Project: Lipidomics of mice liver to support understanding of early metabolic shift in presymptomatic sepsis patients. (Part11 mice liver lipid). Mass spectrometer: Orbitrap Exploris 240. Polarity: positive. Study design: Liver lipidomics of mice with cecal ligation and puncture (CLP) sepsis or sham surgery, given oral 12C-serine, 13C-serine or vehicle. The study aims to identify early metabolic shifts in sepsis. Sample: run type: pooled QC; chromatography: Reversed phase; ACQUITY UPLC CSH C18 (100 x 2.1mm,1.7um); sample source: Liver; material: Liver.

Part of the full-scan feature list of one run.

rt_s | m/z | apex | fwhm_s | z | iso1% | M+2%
553 | 594.244 | 3.0e6 | 9 | 1 | 55 | 36
553 | 951.248 | 5.5e5 | 9 | 1 | 85 | 49
554 | 922.218 | 7.9e5 | 8 | 1 | 81 | 66
554 | 770.605 | 6.3e5 | 15 | - | - | -
555 | 950.248 | 7.3e5 | 9 | - | - | -
557 | 1194.817 | 3.6e5 | 9 | 1 | 97 | 37
558 | 820.205 | 5.7e5 | 9 | 1 | 77 | 72
559 | 929.268 | 6.0e5 | 9 | - | - | -
561 | 1134.199 | 6.2e5 | 20 | - | - | -
561 | 793.556 | 5.0e5 | 13 | 1 | 37 | -
561 | 832.581 | 4.1e5 | 9 | - | - | -
563 | 760.239 | 1.9e6 | 12 | 1 | 75 | 59
563 | 838.219 | 7.6e5 | 10 | - | - | -
563 | 711.576 | 5.7e5 | 11 | - | - | -
563 | 700.527 | 5.6e5 | 8 | - | - | -
563 | 743.543 | 3.7e5 | 3 | - | - | -
564 | 703.469 | 2.7e6 | 12 | 1 | 66 | 19
564 | 792.554 | 1.1e6 | 9 | - | - | -
564 | 902.515 | 4.3e5 | 7 | - | - | -
565 | 834.219 | 4.3e6 | 9 | 1 | 75 | 69
565 | 687.496 | 3.0e6 | 13 | 1 | 52 | 13
565 | 1185.855 | 1.6e6 | 8 | 2 | 135 | -
565 | 710.573 | 1.3e6 | 8 | - | - | -
565 | 916.548 | 1.3e6 | 13 | 1 | 56 | 33
565 | 848.554 | 6.1e5 | 5 | - | - | -
565 | 841.529 | 4.6e5 | 5 | - | - | -
565 | 891.281 | 4.5e5 | 7 | - | - | -
565 | 931.201 | 4.0e5 | 5 | - | - | -
565 | 1108.168 | 1.9e6 | 10 | 1 | 63 | -
565 | 814.053 | 9.9e5 | 10 | - | - | -
565 | 984.239 | 8.1e5 | 13 | - | - | -
565 | 1194.345 | 7.6e5 | 5 | - | - | -
565 | 880.534 | 7.5e5 | 13 | 1 | 88 | -
565 | 1076.285 | 6.8e5 | 14 | - | - | -
565 | 818.639 | 6.1e5 | 13 | - | - | -
565 | 724.587 | 6.1e5 | 15 | - | - | -
565 | 890.281 | 4.3e5 | 7 | - | - | -
565 | 763.640 | 4.0e5 | 6 | - | - | -
565 | 389.397 | 4.0e5 | 71 | - | - | -
566 | 850.556 | 2.0e6 | 12 | 1 | 59 | -
566 | 1447.073 | 1.0e6 | 7 | 1 | 90 | -
566 | 781.063 | 5.2e5 | 10 | 2 | 97 | -
566 | 1193.344 | 5.2e5 | 4 | - | - | -
566 | 945.545 | 5.1e5 | 9 | - | - | -
566 | 866.526 | 5.1e5 | 3 | - | - | -
566 | 701.529 | 4.1e5 | 7 | - | - | -
566 | 1106.170 | 5.0e6 | 10 | - | - | -
566 | 844.536 | 2.6e6 | 12 | 1 | 50 | 19
566 | 771.576 | 1.9e6 | 8 | 2 | 95 | -
566 | 1185.351 | 1.4e6 | 7 | - | - | -
566 | 912.527 | 1.0e6 | 14 | 1 | 62 | -
566 | 867.542 | 9.1e5 | 12 | - | - | -
566 | 986.234 | 9.0e5 | 10 | - | - | -
566 | 1159.349 | 8.6e5 | 8 | 2 | 125 | -
566 | 1077.287 | 7.4e5 | 9 | - | - | -
566 | 896.498 | 5.0e5 | 10 | - | - | -
566 | 1201.340 | 4.4e5 | 5 | - | - | -
566 | 732.545 | 4.4e5 | 4 | - | - | -
567 | 783.067 | 2.4e6 | 8 | 1 | 16 | -
567 | 798.599 | 2.4e6 | 10 | 1 | 44 | 22
567 | 1075.289 | 8.5e5 | 12 | - | - | -
567 | 840.528 | 8.2e5 | 13 | - | - | -
567 | 1152.867 | 7.2e5 | 6 | - | - | -
567 | 814.554 | 5.0e5 | 6 | - | - | -
567 | 285.009 | 4.4e5 | 10 | - | - | -
568 | 779.559 | 2.2e6 | 8 | 2 | 99 | -
568 | 833.673 | 1.1e6 | 11 | - | - | -
568 | 1162.233 | 1.1e6 | 12 | 1 | 79 | -
568 | 847.545 | 7.5e5 | 11 | - | - | -
568 | 909.232 | 6.9e5 | 14 | - | - | -
568 | 842.527 | 6.1e5 | 8 | - | - | -
568 | 742.540 | 6.0e5 | 8 | - | - | -
568 | 1162.354 | 5.4e5 | 8 | 2 | 204 | -
568 | 874.343 | 3.7e6 | 9 | 1 | 80 | -
568 | 892.214 | 3.0e6 | 13 | - | - | -
568 | 730.540 | 2.2e6 | 9 | 1 | 56 | -
568 | 877.340 | 1.5e6 | 9 | - | - | -
568 | 399.770 | 1.3e6 | 8 | 2 | 36 | -
568 | 944.540 | 1.2e6 | 10 | - | - | -
568 | 931.253 | 1.1e6 | 13 | - | - | -
568 | 1193.843 | 7.9e5 | 8 | - | - | -
568 | 1074.286 | 7.2e5 | 9 | - | - | -
568 | 1151.365 | 7.0e5 | 8 | 2 | 190 | -
568 | 503.107 | 6.9e5 | 8 | - | - | -
568 | 445.120 | 5.8e5 | 12 | - | - | -
568 | 834.510 | 5.8e5 | 9 | - | - | -
568 | 227.451 | 4.9e5 | 8 | - | - | -
568 | 1227.837 | 4.7e5 | 6 | - | - | -
569 | 819.381 | 1.8e6 | 10 | - | - | -
569 | 867.264 | 1.3e6 | 8 | - | - | -
569 | 819.360 | 1.2e6 | 7 | - | - | -
569 | 845.292 | 1.1e6 | 10 | - | - | -
569 | 813.551 | 9.8e5 | 11 | - | - | -
569 | 203.081 | 8.9e5 | 10 | - | - | -
569 | 429.089 | 6.4e5 | 7 | - | - | -
569 | 204.573 | 5.4e5 | 10 | - | - | -
569 | 415.037 | 3.6e5 | 9 | - | - | -
569 | 822.597 | 3.6e5 | 8 | - | - | -
569 | 356.071 | 3.5e5 | 10 | - | - | -
570 | 891.211 | 3.2e6 | 14 | - | - | -
